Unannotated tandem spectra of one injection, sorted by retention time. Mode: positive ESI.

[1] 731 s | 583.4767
M/Z: 133.1389,149.1665,163.1880,202.1610,227.0113,263.1887,277.2802,319.2498,335.8562,379.2761,467.8118,477.5184,511.6862,515.4644,516.5677,522.1519,523.5719,536.6839,541.4857,550.3549,551.9203,566.9339,579.6302,580.4884,580.5959,580.7138,580.7667,581.5578,581.6080,581.7216,581.8656
norm. int.: 577,474,525,551,563,512,615,525,474,692,628,563,551,538,525,807,935,551,487,602,563,743,525,474,858,525,999,922,769,461,487

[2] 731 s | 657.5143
M/Z: 107.1109,139.0681,183.1081,184.1192,184.9350,223.2125,245.2191,252.9344,261.2065,320.9307,343.3022,361.3245,419.3092,448.4489,522.8207,578.8063,586.6178,587.5952,588.5975,588.8824,595.6079,595.6548,596.6019,597.6201,597.7114,598.6238,627.4563,653.6253,653.7281,653.8044,654.6535,654.7565,655.1590,655.6452,655.7790,655.9133
norm. int.: 31,28,32,35,27,43,30,31,31,28,28,27,28,30,28,27,40,49,27,34,112,38,76,95,33,74,28,32,34,30,51,28,28,999,28,38

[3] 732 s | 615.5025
M/Z: 121.1346,141.1216,179.1795,273.1860,301.2722,312.0215,314.3465,317.2860,320.3462,331.3335,345.2856,390.4086,401.0920,434.4265,468.5564,494.6021,545.5555,546.6115,547.6218,554.5797,555.6176,556.6069,558.6230,570.4085,577.5666,577.6138,584.9908,587.5983,600.7032,607.0916,611.6667,612.5614,612.6722,613.6258,613.7881,615.5046
norm. int.: 87,96,87,83,75,108,79,96,128,73,85,79,102,73,75,81,81,106,102,75,122,73,102,92,83,75,106,100,79,77,128,81,441,999,85,83

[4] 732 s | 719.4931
M/Z: 158.9988,183.1042,187.0960,240.1770,274.2497,301.2065,320.3141,347.2706,395.3720,399.4314,417.3665,431.0021,441.3657,465.3659,466.3812,487.3533,488.3536,551.4575,557.6214,583.6127,584.6050,585.6304,630.6014,655.6490,657.7012,679.7239,680.6373,680.7128,683.6006,715.6212,715.6843,716.6307,716.7673,717.6243,717.6898,717.9593
norm. int.: 250,326,283,240,519,245,235,274,326,235,374,226,350,317,374,917,226,250,235,288,326,437,240,255,360,374,235,303,259,869,653,999,245,903,865,326

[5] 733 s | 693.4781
M/Z: 141.1181,163.1122,391.4312,409.4427,465.4817,466.4811,678.9106,691.1099,691.7812,691.8580
norm. int.: 332,312,422,462,999,458,220,199,293,451

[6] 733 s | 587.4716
M/Z: 583.7401,584.7509,585.7604
norm. int.: 21,138,999

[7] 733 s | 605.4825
M/Z: 96.1302,135.1466,138.1205,187.1676,196.2242,215.1924,217.2268,223.1941,269.1300,321.1710,347.3706,348.4303,375.4591,383.4674,472.5290,504.7145,507.8097,539.7164,541.3820,547.8730,548.4929,549.7151,559.8008,565.2590,586.7971,588.8194,589.6650,591.8147,601.7531,602.7775,603.2197,603.6158,603.6927,603.7715
norm. int.: 167,244,235,158,185,276,226,226,221,208,163,172,158,294,167,208,172,194,149,167,158,163,267,226,230,172,172,249,163,665,190,176,552,999

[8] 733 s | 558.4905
M/Z: 135.1790,227.0562,473.4945,473.6895,484.6797,491.6616,525.6114,540.7302,541.7070,555.6917,555.7430,556.6527,556.7411,556.8064
norm. int.: 678,678,642,713,713,874,838,624,660,678,606,624,999,624

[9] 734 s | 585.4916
M/Z: 582.7772,583.2291,583.7440
norm. int.: 37,43,999

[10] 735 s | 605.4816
M/Z: 119.1384,157.1771,215.2041,224.0157,241.2224,327.2359,329.3930,335.3560,347.3795,383.4619,467.6732,474.6866,479.6832,483.6942,495.4991,536.7237,545.7735,546.7225,547.7192,571.7905,585.7270,601.7366,602.7699,602.7830,603.6960,603.7420,603.7944
norm. int.: 347,247,223,247,241,217,217,264,241,194,247,223,217,212,235,264,235,194,276,264,206,165,511,388,999,517,358

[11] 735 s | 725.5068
M/Z: 146.1898,183.1504,243.2985,245.2337,273.2640,287.2166,307.2996,343.3432,347.3832,353.3340,400.4380,449.5214,469.5543,483.6985,545.6201,556.1048,585.7584,587.7596,598.7737,656.8017,657.8157,658.8794,676.1063,681.8434,683.7214,685.7578,685.8289,686.7602,686.9056,687.7688,704.7968,721.8314,722.8302,722.9007,723.8415,723.8983
norm. int.: 48,50,52,48,49,49,67,49,51,49,45,45,51,49,52,46,120,72,54,48,117,70,51,49,58,999,89,353,81,85,55,215,215,95,128,87

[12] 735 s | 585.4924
M/Z: 582.6163,582.7508,583.6080
norm. int.: 38,40,999

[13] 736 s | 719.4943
M/Z: 107.0363,141.0880,142.0953,158.9968,163.0719,203.1558,218.1357,237.2831,253.2323,279.2567,333.3114,363.0179,379.9979,417.3578,418.3690,435.3672,465.3692,466.3763,488.9787,494.6750,532.4365,543.7722,585.6191,586.6263,647.5850,655.6441,657.6855,658.7004,679.7149,680.7074,715.6749,716.6173,716.6896,716.7728,716.9668,717.7021
norm. int.: 182,292,168,268,244,185,158,161,233,189,196,168,158,999,357,158,714,759,165,182,168,185,316,340,175,175,361,309,258,227,357,168,240,216,206,526

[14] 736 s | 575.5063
M/Z: 131.1164,163.1500,167.2150,193.2060,209.1949,221.2483,227.2335,235.2637,263.1857,321.3305,323.2817,346.3520,397.4869,464.8591,467.6658,468.8977,472.5686,480.5880,492.6663,499.5818,507.5613,515.6035,516.4279,556.6117,558.6235,565.5276,572.5867,572.6289,573.5347,573.6083,573.7106
norm. int.: 738,722,615,738,692,538,722,707,615,676,584,569,553,645,630,630,538,784,461,538,492,999,661,584,599,661,599,584,845,661,768

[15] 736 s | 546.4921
M/Z: 142.9674,143.1415,158.9994,219.1688,273.2816,302.3063,319.3924,364.4415,370.2403,479.5131,481.5311,487.4657,487.5888,502.5984,524.4791,526.5507,543.5128,543.5607,544.2828,544.5779,544.6664,546.4930
norm. int.: 129,112,121,89,87,102,97,134,134,107,159,99,87,89,109,69,92,179,97,999,156,119

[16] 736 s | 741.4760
M/Z: 135.1471,158.9994,187.0854,282.3521,283.1789,283.2693,300.2693,313.0493,331.2613,347.2745,348.2884,362.4227,413.4121,431.4944,437.3442,439.3430,487.3632,488.3669,489.3692,492.4533,493.4100,493.4610,510.6945,518.4971,535.5362,542.6726,544.5726,602.5981,627.5814,631.6171,706.6605,726.6910,737.7144,738.7198,738.7521,739.7386
norm. int.: 216,211,256,256,211,226,226,231,261,858,241,241,226,221,211,849,999,386,246,216,226,251,256,226,236,226,221,286,226,226,236,396,251,422,497,994

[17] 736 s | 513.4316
M/Z: 227.0098,242.9833,244.9887,246.2678,285.2460,306.9652,310.9940,375.1089,380.0016,435.3400,470.5312,473.2179,475.3030,497.6573,501.4923,510.6835,510.7744,511.5022,511.5595,511.6805,513.4286
norm. int.: 500,489,532,402,554,391,641,565,391,554,424,402,489,424,391,793,304,597,999,619,706

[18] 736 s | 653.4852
M/Z: 91.0038,131.0503,175.1130,189.2122,207.1873,216.9760,272.3249,319.2181,325.3105,337.3282,351.4308,359.3113,375.3045,379.9977,395.3605,397.3260,397.3961,430.4902,444.5334,494.6733,516.0073,537.5793,538.5212,583.6046,584.6301,585.6232,586.6299,587.6288,588.6259,595.5532,597.6285,638.6928,645.0850,650.6287,650.6736,651.6780
norm. int.: 111,90,92,97,104,97,97,115,118,134,106,92,106,118,120,99,203,94,97,125,130,97,104,224,134,999,523,177,99,115,139,94,92,104,148,108

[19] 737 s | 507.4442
M/Z: 172.1661,208.2056,235.2145,239.1317,254.2827,254.7427,256.2625,257.2671,263.3175,264.2704,280.2571,282.2723,283.2797,285.3033,286.3060,302.3044,441.3001,493.4731,503.8195,504.4313,504.5050,504.8229,505.1159,505.2143,505.3307,505.4526,505.5365,507.4386
norm. int.: 8,9,9,10,8,9,9,18,8,11,6,8,9,11,10,9,8,9,9,10,10,13,8,11,9,6,8,999

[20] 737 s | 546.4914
M/Z: 137.1052,140.8617,148.0616,222.1860,262.2560,264.2582,293.1764,321.8688,427.4253,439.4248,454.8572,463.2835,481.4188,482.4262,507.3998,526.4250,526.7147,527.4366,528.4304,530.4851,530.6319,543.4318,544.3857,544.4499,544.5143,544.6517,546.4854
norm. int.: 37,39,41,38,35,47,43,36,39,34,45,41,270,29,46,93,37,65,33,37,40,74,39,273,59,44,999

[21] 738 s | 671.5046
M/Z: 186.1033,192.1025,202.1165,267.2464,282.3225,286.2420,301.1773,304.1170,331.1436,355.2829,362.9184,363.9239,381.2130,397.2877,415.3134,441.3146,442.3250,534.4855,562.5256,604.4805,605.4594,623.5164,628.5062,635.1950,635.5219,636.1384,636.5256,637.6000,638.5226,664.2063,667.4879,668.5212,669.4064,669.5133,669.8710,671.4999
norm. int.: 88,104,95,106,97,106,84,90,93,452,104,104,128,115,121,90,95,86,88,86,90,115,88,146,783,106,401,86,90,99,152,298,123,509,95,999

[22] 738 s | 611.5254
M/Z: 109.1012,146.1233,163.1497,165.0517,178.0842,231.1753,256.2634,268.3049,270.1827,270.9980,282.2757,282.3124,283.3099,369.3113,383.2831,384.2812,448.3774,449.3757,471.1087,473.3967,485.2268,497.4558,519.3137,544.4891,545.3765,546.4799,547.4812,565.4514,591.5487,595.4504,598.4084,608.5504,609.4355,609.5104,609.6501,611.5200
norm. int.: 60,72,47,52,66,44,47,47,49,49,60,45,45,54,77,51,45,52,43,49,55,43,65,62,54,366,49,44,43,58,47,47,79,101,46,999

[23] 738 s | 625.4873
M/Z: 109.0638,137.0959,150.1248,205.1925,235.2023,237.1108,247.1289,264.2711,271.1487,282.3058,285.1755,311.2914,319.2354,371.2569,381.2984,383.3805,396.2930,397.2957,398.3089,428.3352,456.9948,480.5034,502.4222,522.5889,546.4554,547.3584,555.4708,556.4746,557.4812,559.4827,564.4863,589.6478,605.5673,607.5231,623.3853,623.5156
norm. int.: 203,244,213,239,213,291,208,198,224,224,198,411,198,229,198,213,234,598,239,208,213,198,208,375,271,198,635,999,244,276,224,208,260,255,239,442

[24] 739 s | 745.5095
M/Z: 129.0496,141.0535,143.0577,163.0356,190.0914,204.1220,291.1660,293.2141,319.2570,383.2639,441.2723,443.2767,443.3473,444.2776,445.2751,459.2614,461.2912,461.8883,465.2586,467.2802,468.2780,483.2831,494.5668,507.4324,572.5398,580.9234,639.7482,656.6063,708.9622,741.4885,741.5408,742.4762,742.5807,743.5308,743.6144,745.5012
norm. int.: 8,12,9,16,11,10,9,9,10,9,19,68,10,15,9,10,12,11,47,19,15,15,14,10,9,9,11,10,10,12,13,19,14,23,16,999

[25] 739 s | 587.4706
M/Z: 119.0866,133.1124,162.0914,175.9526,264.2842,284.2992,304.2595,314.1460,316.2626,317.3395,327.3014,404.3251,414.9068,449.2084,457.3696,463.3738,465.3510,480.1024,483.3394,516.4650,517.4577,523.4450,544.4756,547.5031,559.4807,565.0968,582.8630,583.4644,584.3969,584.4743,584.6685,584.8730,585.3636,585.4077,585.4833,587.4661
norm. int.: 26,25,26,27,31,30,29,23,25,36,28,24,24,32,23,22,29,35,27,22,88,26,30,23,31,30,23,80,24,249,33,28,19,41,250,999

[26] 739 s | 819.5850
M/Z: 133.0550,147.1115,158.9657,183.1180,226.9518,227.9488,264.2710,269.1436,275.1190,277.1794,282.2859,347.1935,361.2027,404.3411,493.2842,495.3277,514.2466,521.2979,591.5540,615.5122,632.4646,646.3953,689.6519,692.5191,717.7545,751.5267,752.5152,753.5047,780.9960,802.5514,805.5259,816.6173,817.4811,817.5434,817.6754,819.5757
norm. int.: 64,64,96,73,309,54,56,56,56,62,54,60,61,60,56,55,54,88,61,93,54,60,55,80,56,175,251,65,55,55,66,71,97,144,84,999

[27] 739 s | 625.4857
M/Z: 158.9696,265.1748,271.2636,282.3176,285.8181,319.2819,331.2778,340.3581,341.1933,348.3367,350.0848,367.2164,376.3673,397.2857,398.2887,465.5236,485.4639,492.9740,493.5575,551.4220,555.4764,556.4843,558.3743,558.4843,559.4913,560.4825,561.5007,565.4516,604.2656,608.5345,622.4810,622.5621,623.3629,623.5059,623.6859,625.4780
norm. int.: 87,68,66,82,82,95,74,159,68,76,78,80,83,131,66,78,68,68,72,87,280,152,68,847,163,74,83,57,87,78,74,78,74,190,66,999

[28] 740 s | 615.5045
M/Z: 612.5251,613.4799,615.4973
norm. int.: 11,89,999

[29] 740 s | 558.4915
M/Z: 100.0760,139.0181,159.0095,208.1308,262.2301,262.2655,304.3008,330.8319,397.3950,501.4498,503.4887,515.9805,543.4908,544.5074,555.3463,555.4702,555.5354,556.4053,556.4752,556.5914,558.4847
norm. int.: 13,12,11,12,11,13,13,12,13,14,12,12,15,14,17,70,34,13,71,12,999

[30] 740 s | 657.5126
M/Z: 183.0650,203.1816,230.0478,236.0943,261.1644,291.1928,304.1549,315.2755,377.2245,434.2823,478.1675,479.4087,480.3330,482.4290,494.5655,505.1559,523.4215,537.4586,576.4700,589.7393,590.4838,592.5557,593.4668,595.4763,597.4817,597.5443,598.4948,601.3524,652.9131,654.5175,654.8471,655.2518,655.4106,655.4910,655.5455,657.5057
norm. int.: 41,25,25,25,18,19,18,19,18,17,19,19,18,18,18,19,20,28,17,18,18,18,22,29,114,21,19,20,30,28,20,20,30,193,196,999

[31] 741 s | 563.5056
M/Z: 123.1185,129.0879,141.0169,141.0506,158.9669,195.1238,226.9539,237.2302,287.2799,294.2882,294.9342,304.2938,330.8428,362.9265,365.1461,369.3570,430.9200,469.2656,482.4247,497.3934,500.3718,500.5321,501.4632,521.5748,529.4860,536.5715,545.5156,559.4976,560.4113,560.4898,560.9261,561.4260,561.4872,561.5844,563.4984
norm. int.: 75,75,86,72,80,63,53,60,106,79,63,60,65,185,87,74,156,60,63,86,74,77,68,55,74,68,75,80,65,469,87,111,546,74,999

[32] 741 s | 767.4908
M/Z: 108.0828,131.0111,158.9638,163.0346,226.9555,235.1354,236.1432,252.1380,278.1841,290.2019,303.8739,325.2058,335.1502,339.1922,347.1924,362.9323,463.2426,465.2590,466.2627,487.2438,498.8929,513.3514,566.8876,615.4932,633.3951,634.8713,650.2865,703.4711,713.5845,727.4963,763.5149,763.6072,764.5138,765.5032,765.5476,767.4802
norm. int.: 84,67,73,73,62,126,69,70,70,72,62,135,66,59,94,69,87,447,140,215,92,69,87,64,60,90,72,60,120,67,248,74,210,127,173,999

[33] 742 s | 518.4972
M/Z: 147.1112,157.0978,203.1815,245.2295,256.2598,262.2550,263.1331,263.2585,264.2416,270.3121,280.2558,288.2216,290.1678,307.2169,331.1829,354.3272,384.1559,454.3007,456.4327,480.4614,482.8265,498.2990,512.5048,514.8956,515.3564,515.4576,516.3512,516.4713,516.5562,516.8467
norm. int.: 101,109,150,144,155,213,155,115,138,222,141,150,121,107,107,115,121,107,132,112,118,104,164,104,89,449,222,999,150,69

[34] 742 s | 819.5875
M/Z: 158.9663,226.9504,235.1259,264.2668,377.2513,379.9001,384.2784,421.2626,432.3394,494.5678,505.2897,518.3473,534.3007,537.4290,541.3488,542.4468,551.3274,558.4960,565.2944,583.2879,615.4916,639.3694,682.4876,686.4929,747.5500,751.4987,770.7108,776.5264,792.5940,800.6818,802.6851,803.6947,816.4175,816.5919,817.5806,817.6417
norm. int.: 402,999,258,312,221,203,212,199,371,231,203,208,203,203,221,235,212,231,208,221,393,221,212,339,231,221,203,262,484,203,212,203,212,425,493,447

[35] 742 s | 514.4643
M/Z: 93.0711,175.1480,191.1187,226.9488,238.2704,239.2576,262.2557,263.1266,275.8915,284.2919,295.1216,342.0166,369.3911,444.4496,469.3601,494.5044,511.3025,512.2615,512.4364,512.5119,512.8157,514.4581
norm. int.: 66,47,66,96,55,46,47,70,55,52,69,47,53,64,48,48,48,51,66,59,49,999

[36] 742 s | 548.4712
M/Z: 158.9642,206.7604,226.9518,242.2066,251.2505,251.7556,261.1770,265.2650,270.2412,270.3230,271.2448,272.2544,280.2825,290.2816,298.2701,299.2783,301.2805,302.2832,304.0332,323.1873,326.3054,335.2593,451.3497,464.5003,467.5379,481.4244,501.3781,531.6173,532.5010,533.5208,544.4466,545.3587,545.4520,546.3594,546.4776,548.4642
norm. int.: 59,81,84,73,70,60,87,62,655,92,79,68,57,60,197,57,82,67,56,71,290,56,74,59,54,250,54,76,85,70,62,116,247,104,228,999

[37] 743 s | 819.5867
M/Z: 123.0456,191.1105,210.0791,226.9491,264.2675,282.2754,289.2193,296.2065,368.2941,375.2592,466.5487,469.4679,565.2967,566.4070,578.3182,590.4883,595.3235,595.4608,600.4982,610.4643,648.8556,657.4797,680.9131,686.4899,753.5445,754.6392,759.6283,775.5364,784.6865,815.6130,815.6552,816.6077,816.6605,817.5430,817.6535,819.5764
norm. int.: 20,16,16,29,30,16,16,17,16,18,19,16,16,17,17,23,17,19,25,17,18,16,18,16,23,23,22,22,19,18,23,44,27,23,27,999

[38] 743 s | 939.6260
M/Z: 196.0756,226.9499,249.1382,270.1333,277.1774,279.1208,305.1702,309.1281,347.1966,399.9619,497.2865,570.2334,586.2495,598.2324,615.5103,663.2428,663.4043,664.4088,665.4125,681.4659,683.3677,684.3794,685.4070,698.3647,740.9403,753.5297,858.5469,865.5768,867.5923,870.6610,934.6819,935.5452,935.6237,937.5712,937.6835,939.6140
norm. int.: 71,95,60,59,77,60,58,74,63,62,56,88,62,63,67,58,368,105,58,56,140,100,59,77,60,56,58,56,73,65,63,74,78,97,62,999

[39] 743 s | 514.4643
M/Z: 226.9484,238.1510,329.1541,343.8300,369.2917,469.4981,471.1426,471.3759,489.7832,492.0719,500.9771,509.7555,511.3070,511.3385,511.5726,512.4476,512.4955,514.4586
norm. int.: 63,45,45,47,41,56,51,52,48,41,47,44,127,49,50,119,35,999

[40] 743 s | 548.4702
M/Z: 226.9488,242.2138,270.2426,271.2469,281.2763,290.2864,297.8805,298.2733,299.3387,310.2700,313.1373,326.3044,327.2996,331.2264,354.3390,431.8430,481.4248,482.4307,488.4758,504.4512,528.4648,530.4799,532.4960,532.5861,533.5051,544.3120,545.3596,545.4546,546.3804,546.4191,546.4800,548.4656
norm. int.: 73,93,576,180,69,80,84,215,75,87,89,397,91,71,82,66,115,69,69,77,87,67,69,71,73,66,115,246,131,93,242,999

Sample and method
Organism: Cyanobacteria
Mass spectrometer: maXis
Preparation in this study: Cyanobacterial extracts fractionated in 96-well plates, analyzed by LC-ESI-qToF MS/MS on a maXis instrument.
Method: LC-ESI-qToF MS/MS, maXis
Study: Cyanobacteria
